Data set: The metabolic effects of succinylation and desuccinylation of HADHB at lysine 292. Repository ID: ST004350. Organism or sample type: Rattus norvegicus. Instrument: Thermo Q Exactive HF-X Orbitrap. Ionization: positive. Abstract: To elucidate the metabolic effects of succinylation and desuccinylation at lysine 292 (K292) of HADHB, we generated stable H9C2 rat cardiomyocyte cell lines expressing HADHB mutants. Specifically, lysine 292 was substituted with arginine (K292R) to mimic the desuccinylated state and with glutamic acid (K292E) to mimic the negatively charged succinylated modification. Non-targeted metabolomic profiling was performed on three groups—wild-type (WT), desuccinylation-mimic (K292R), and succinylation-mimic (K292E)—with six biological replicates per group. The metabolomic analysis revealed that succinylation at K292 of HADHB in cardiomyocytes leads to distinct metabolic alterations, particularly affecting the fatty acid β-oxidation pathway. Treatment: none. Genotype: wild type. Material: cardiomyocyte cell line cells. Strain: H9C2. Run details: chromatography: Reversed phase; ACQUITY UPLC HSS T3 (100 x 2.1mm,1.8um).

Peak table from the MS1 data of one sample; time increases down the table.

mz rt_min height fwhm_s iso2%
329.232 5.87 2.2e6 8 -
199.181 5.87 1.4e6 5 -
257.174 5.87 1.3e6 3 -
219.138 5.87 1.1e6 16 -
732.609 5.87 1.1e6 6 -
213.148 5.87 8.7e5 12 -
293.231 5.87 8.6e5 5 -
244.264 5.88 1.1e7 17 -
254.211 5.88 5.9e6 3 -
272.221 5.88 5.4e6 4 -
251.201 5.88 3.8e6 11 -
414.331 5.88 2.4e6 11 -
812.610 5.88 1.6e6 8 -
776.555 5.88 1.4e6 15 -
675.540 5.88 1.2e6 4 -
351.214 5.88 1.1e6 11 -
80.948 5.88 8.1e5 9 -
705.519 5.88 7.7e5 4 -
80.050 5.89 1.1e7 67 -
94.046 5.89 8.9e6 185 -
265.090 5.89 8.6e6 5 -
207.032 5.89 5.4e6 4 -
226.059 5.89 5.0e6 4 -
266.088 5.89 4.3e6 3 -
252.017 5.89 4.0e6 4 -
249.059 5.89 3.8e6 5 -
226.042 5.89 3.0e6 3 -
735.567 5.89 2.7e6 19 -
181.041 5.89 2.3e6 3 -
808.585 5.89 2.3e6 17 -
250.055 5.89 2.1e6 3 -
266.069 5.89 2.1e6 4 -
241.074 5.89 2.1e6 4 -
227.039 5.89 1.7e6 3 -
341.306 5.89 1.5e6 15 -
749.532 5.89 1.1e6 12 -
82.538 5.89 1.0e6 34 -
81.045 5.89 9.1e5 6 -
163.148 5.89 8.8e5 31 -
114.055 5.89 8.7e5 10 -
89.080 5.89 8.2e5 4 -
498.282 5.89 8.1e5 9 -
353.231 5.89 7.7e5 6 -
324.230 5.90 2.0e6 4 -
339.289 5.90 1.6e6 26 -
146.981 5.90 1.1e6 8 -
525.304 5.90 9.9e5 14 -
347.299 5.92 5.7e6 7 -
717.593 5.92 2.3e6 19 -
718.531 5.92 1.3e6 8 -
136.940 5.92 1.1e6 32 -
219.174 5.93 7.1e6 5 -
237.184 5.93 6.1e6 8 -
108.081 5.93 4.7e6 337 -
273.091 5.93 2.0e6 4 -
202.969 5.93 1.2e6 35 -
274.092 5.93 1.2e6 33 -
167.143 5.93 1.2e6 17 -
122.060 5.93 9.7e5 13 -
272.185 5.94 8.5e6 3 -
786.605 5.94 7.2e6 5 -
195.138 5.94 5.1e6 4 -
225.196 5.94 2.7e6 6 -
420.197 5.94 2.5e6 5 -
748.529 5.94 2.2e6 15 -
720.550 5.94 2.0e6 17 -
217.159 5.94 1.2e6 29 -
97.065 5.95 5.9e6 5 -
256.264 5.95 5.9e6 16 -
109.065 5.95 5.5e6 3 -
429.189 5.95 3.7e6 14 -
274.224 5.95 3.1e6 4 -
388.227 5.95 3.0e6 3 -
251.165 5.95 2.6e6 18 -
115.087 5.95 2.3e6 77 -
201.164 5.95 2.0e6 9 -
84.058 5.95 1.9e6 131 -
245.267 5.95 1.8e6 17 -
553.291 5.97 2.0e6 5 -
763.594 5.97 1.5e6 8 -
193.123 5.97 1.4e6 11 -
91.846 5.98 1.0e7 4 -
789.612 5.98 9.5e6 7 -
219.187 5.98 7.7e6 4 -
848.616 5.98 6.7e6 5 -
89.820 5.98 6.1e6 5 -
94.322 5.98 5.9e6 6 -
435.300 5.98 5.9e6 6 -
91.739 5.98 5.9e6 4 -
233.154 5.98 5.6e6 7 -
247.169 5.98 4.4e6 6 -
340.272 5.98 4.3e6 3 -
551.291 5.98 4.3e6 7 -
94.326 5.98 4.3e6 5 -
91.850 5.98 4.2e6 5 -
89.823 5.98 4.2e6 5 -
217.189 5.98 4.1e6 6 -
821.611 5.98 3.9e6 4 -
145.101 5.98 3.9e6 8 -
91.958 5.98 3.8e6 4 -
206.402 5.98 3.8e6 3 -
225.149 5.98 3.8e6 7 -
486.374 5.98 3.7e6 4 -
429.342 5.98 3.7e6 5 -
216.183 5.98 3.7e6 5 -
93.627 5.98 3.4e6 4 -
510.267 5.98 3.4e6 5 -
841.652 5.98 3.2e6 4 -
206.653 5.98 3.0e6 4 -
259.169 5.98 3.0e6 5 -
206.414 5.98 3.0e6 4 -
261.185 5.98 2.9e6 5 -
246.158 5.98 2.9e6 6 -
432.293 5.98 2.7e6 3 -
93.738 5.98 2.6e6 3 -
243.205 5.98 2.5e6 4 -
357.276 5.98 2.5e6 5 -
259.236 5.98 2.4e6 5 -
647.935 5.98 2.2e6 4 -
128.062 5.98 2.1e6 5 -
94.574 5.98 2.1e6 5 -
107.584 5.98 2.0e6 7 -
115.054 5.98 2.0e6 5 -
502.367 5.98 2.0e6 5 -
90.071 5.98 1.9e6 5 -
89.569 5.98 1.9e6 5 -
207.138 5.98 1.8e6 8 -
258.228 5.98 1.8e6 5 -
94.577 5.98 1.7e6 5 -
488.350 5.98 1.7e6 8 -
245.153 5.99 7.7e6 5 -
413.321 5.99 5.8e6 4 -
267.163 5.99 5.5e6 6 -
323.267 5.99 3.8e6 5 -
355.264 5.99 3.6e6 5 -
163.141 5.99 3.2e6 8 -
373.274 5.99 3.0e6 5 -
177.091 5.99 2.9e6 5 -
881.548 5.99 2.7e6 5 -
246.650 5.99 2.3e6 5 -
245.220 5.99 2.1e6 5 -
508.264 5.99 2.0e6 6 -
451.275 5.99 1.7e6 5 -
93.070 5.99 1.5e6 5 -
205.123 5.99 1.4e6 5 -
717.581 6.00 2.8e6 4 -
273.186 6.00 2.7e6 7 -
232.169 6.00 2.2e6 4 -
247.133 6.00 2.1e6 5 -
231.138 6.00 1.7e6 6 -
374.236 6.00 1.6e6 9 -
119.090 6.00 1.4e6 42 -
400.196 6.02 1.0e7 5 -
275.185 6.02 6.1e6 5 -
249.149 6.02 4.1e6 7 -
405.153 6.02 3.5e6 8 -
383.171 6.02 3.2e6 3 -
249.185 6.02 1.3e6 22 -
140.068 6.02 1.2e6 12 -
329.232 6.02 1.2e6 11 -
163.075 6.02 8.1e5 5 -
511.297 6.03 7.4e6 9 -
141.091 6.03 3.7e6 6 -
297.167 6.03 3.1e6 4 -
249.206 6.03 3.1e6 4 -
224.020 6.03 2.8e6 4 -
473.354 6.03 2.6e6 5 -
131.086 6.03 1.9e6 5 -
101.071 6.03 1.5e6 20 -
198.017 6.03 1.0e6 8 -
93.141 6.03 9.0e5 6 -
379.027 6.04 3.7e6 10 -
242.284 6.04 3.1e6 39 -
177.127 6.04 2.6e6 5 -
159.117 6.04 2.6e6 8 -
168.139 6.04 2.2e6 5 -
128.071 6.04 1.3e6 17 -
195.065 6.04 1.2e6 22 -
244.190 6.04 1.1e6 6 -
111.026 6.04 1.1e6 4 -
142.123 6.04 1.1e6 21 -
526.378 6.04 8.8e5 19 -
237.149 6.05 3.7e6 5 -
241.180 6.05 1.7e6 6 -
308.090 6.05 1.6e6 23 -
721.560 6.05 1.5e6 9 -
250.038 6.05 1.2e6 5 -
223.132 6.05 1.0e6 5 -
325.168 6.07 2.9e6 6 -
132.035 6.07 1.8e6 12 -
283.190 6.07 1.5e6 6 -
610.187 6.07 1.2e6 18 -
99.081 6.07 9.4e5 23 -
181.159 6.07 9.3e5 9 -
279.195 6.07 8.2e5 12 -
519.142 6.07 7.8e5 5 -
353.232 6.08 1.4e6 10 -
195.123 6.08 1.1e6 15 -
171.138 6.08 1.1e6 8 -
292.103 6.08 8.3e5 6 -
205.159 6.08 8.3e5 5 -
280.264 6.09 5.4e6 8 -
298.273 6.09 5.1e6 10 -
211.169 6.09 4.5e6 5 -
369.351 6.09 3.2e6 42 -
286.274 6.09 3.1e6 10 -
296.131 6.09 2.5e6 3 -
104.071 6.09 1.7e6 14 -
120.026 6.09 1.5e6 12 -
99.044 6.09 1.4e6 14 -
265.179 6.09 1.1e6 20 -
95.044 6.09 1.1e6 8 -
184.169 6.09 1.0e6 8 -
183.174 6.09 9.7e5 10 -
271.226 6.09 9.1e5 5 -
447.201 6.11 2.4e6 7 -
258.206 6.11 2.2e6 5 -
196.134 6.11 1.7e6 5 -
719.587 6.11 1.5e6 6 -
293.211 6.11 1.4e6 20 -
307.190 6.11 1.3e6 10 -
226.180 6.11 9.4e5 5 -
263.162 6.11 9.1e5 8 -
299.304 6.12 3.3e6 8 -
213.197 6.12 2.1e6 3 -
268.998 6.12 1.6e6 64 -
794.600 6.12 1.5e6 8 -
89.060 6.12 1.3e6 27 -
151.096 6.12 8.4e5 10 -
527.319 6.13 1.4e6 8 -
229.179 6.13 1.2e6 11 -
217.122 6.14 7.8e6 5 -
268.263 6.14 1.8e6 17 -
242.211 6.14 1.7e6 6 -
410.311 6.14 1.1e6 3 -
200.237 6.14 1.0e6 7 -
89.024 6.14 7.7e5 7 -
301.083 6.16 2.9e6 4 -
192.138 6.16 2.9e6 6 -
191.107 6.16 2.7e6 5 -
169.122 6.16 1.5e6 16 -
320.259 6.16 1.4e6 5 -
112.896 6.16 1.3e6 19 -
136.940 6.16 1.1e6 8 -
199.133 6.16 1.1e6 3 -
281.211 6.16 1.0e6 13 -
475.238 6.17 9.8e6 5 -
213.148 6.17 1.6e6 10 -
306.192 6.17 1.4e6 4 -
285.206 6.17 1.3e6 20 -
149.096 6.17 1.0e6 6 -
471.230 6.17 8.7e5 4 -
432.211 6.18 2.9e6 5 -
223.096 6.18 2.3e6 5 -
177.055 6.18 2.2e6 5 -
466.292 6.18 2.1e6 5 -
424.226 6.18 1.7e6 5 -
723.509 6.18 9.9e5 7 -
254.211 6.18 9.4e5 4 -
284.974 6.18 8.7e5 5 -
740.516 6.18 7.7e5 5 -
448.231 6.19 5.9e6 5 -
774.615 6.19 3.8e6 8 -
302.271 6.19 2.1e6 6 -
315.143 6.19 1.5e6 4 -
246.134 6.19 1.4e6 4 -
130.086 6.19 1.3e6 30 -
134.068 6.19 1.2e6 5 -
150.027 6.19 1.1e6 17 -
127.076 6.19 9.5e5 8 -
241.104 6.19 8.4e5 8 -
267.195 6.21 3.8e6 14 -
137.096 6.21 2.9e6 7 -
199.148 6.21 1.2e6 6 -
126.055 6.21 1.1e6 14 -
81.054 6.21 9.2e5 6 -
146.096 6.21 9.0e5 5 -
270.207 6.22 1.0e7 5 -
275.162 6.22 5.8e6 5 -
113.060 6.22 5.3e6 5 -
217.160 6.22 5.2e6 11 -
275.186 6.22 4.4e6 6 -
768.556 6.22 2.8e6 13 -
432.240 6.22 2.7e6 4 -
190.050 6.22 2.7e6 73 -
344.262 6.22 2.3e6 48 -
460.270 6.22 2.1e6 4 -
338.176 6.22 2.0e6 7 -
291.159 6.22 1.8e6 7 -
527.315 6.22 1.8e6 13 -
298.238 6.22 1.3e6 4 -
413.196 6.22 1.1e6 7 -
153.127 6.22 1.1e6 17 -
130.159 6.22 1.1e6 20 -
284.294 6.22 1.0e6 7 -
601.336 6.22 1.0e6 9 -
225.185 6.22 9.7e5 17 -
627.529 6.22 9.0e5 5 -
346.332 6.23 5.5e6 7 -
222.149 6.23 2.0e6 4 -
184.097 6.23 1.6e6 4 -
249.112 6.23 1.4e6 3 -
283.226 6.23 1.1e6 10 -
112.051 6.23 8.5e5 10 -
189.164 6.23 8.1e5 5 -
228.269 6.23 8.0e5 10 -
372.243 6.24 4.1e6 7 -
209.153 6.24 3.1e6 7 -
79.990 6.24 1.3e6 32 -
719.535 6.24 1.2e6 4 -
335.256 6.24 1.1e6 7 -
274.184 6.26 6.8e6 11 -
303.174 6.26 5.1e6 7 -
260.238 6.26 2.1e6 9 -
723.519 6.26 1.9e6 16 -
286.311 6.27 3.9e6 8 -
339.290 6.27 2.7e6 37 -
341.305 6.27 2.2e6 33 -
740.527 6.27 1.7e6 7 -
95.061 6.27 1.6e6 77 -
202.970 6.27 1.5e6 19 -
185.154 6.27 1.3e6 7 -
231.138 6.28 5.5e6 5 -
249.149 6.28 3.6e6 5 -
299.257 6.28 1.8e6 13 -
781.562 6.28 1.7e6 9 -
277.216 6.28 1.6e6 25 -
235.133 6.28 1.5e6 4 -
174.992 6.28 1.4e6 3 -
311.186 6.28 1.1e6 4 -
205.159 6.28 1.0e6 5 -
148.061 6.28 8.3e5 7 -
331.002 6.29 1.0e7 6 -
251.000 6.29 4.3e6 5 -
252.997 6.29 2.7e6 5 -
795.611 6.29 1.7e6 6 -
458.210 6.29 1.6e6 3 -
136.112 6.29 8.5e5 20 -
368.110 6.31 1.0e7 5 -
255.195 6.31 6.5e6 5 -
258.280 6.31 5.4e6 10 -
147.080 6.31 4.2e6 5 -
256.299 6.31 2.0e6 22 -
362.305 6.31 1.3e6 4 -
498.282 6.31 1.2e6 17 -
274.092 6.31 1.1e6 21 -
253.216 6.31 1.0e6 17 -
281.247 6.31 1.0e6 6 -
318.244 6.31 1.0e6 4 -
93.141 6.31 8.5e5 10 -
265.216 6.31 8.4e5 4 -
237.184 6.32 8.3e6 22 -
526.317 6.32 6.7e6 31 -
212.201 6.32 6.2e6 5 -
295.260 6.32 3.3e6 8 -
272.222 6.32 2.1e6 5 -
277.178 6.32 2.0e6 6 -
309.205 6.32 1.9e6 10 -
438.351 6.32 1.6e6 7 -
201.148 6.32 1.3e6 4 -
179.143 6.32 1.1e6 6 -
229.086 6.33 7.1e6 5 -
480.307 6.33 3.7e6 16 -
748.596 6.33 3.5e6 10 -
721.550 6.33 3.3e6 16 -
453.188 6.33 2.7e6 4 -
279.123 6.33 2.6e6 6 -
759.634 6.33 2.4e6 19 -
179.106 6.33 1.8e6 4 -
764.535 6.33 1.7e6 5 -
529.314 6.33 1.4e6 11 -
800.609 6.33 1.2e6 8 -
177.164 6.33 1.0e6 7 -
163.112 6.33 9.4e5 6 -
448.232 6.34 6.3e6 6 -
524.300 6.34 5.3e6 32 -
219.138 6.34 4.7e6 5 -
775.614 6.34 3.3e6 6 -
213.185 6.34 3.0e6 5 -
745.549 6.34 2.6e6 7 -
380.256 6.34 1.9e6 5 -
739.544 6.34 1.4e6 10 -
315.142 6.34 1.3e6 7 -
155.107 6.34 1.2e6 20 -
606.322 6.34 1.2e6 16 -
171.076 6.34 1.0e6 19 -
209.118 6.34 8.8e5 6 -
717.597 6.36 6.9e6 19 -
426.259 6.36 4.2e6 5 -
195.138 6.36 3.8e6 5 -
291.252 6.36 3.2e6 62 -
343.286 6.36 2.5e6 17 -
113.096 6.36 2.2e6 3 -
146.096 6.36 1.7e6 5 -
127.112 6.36 1.7e6 10 -
220.178 6.36 1.6e6 5 -
372.293 6.36 1.5e6 10 -
264.269 6.36 1.2e6 4 -
847.660 6.36 1.0e6 4 -
105.070 6.37 6.1e6 13 -
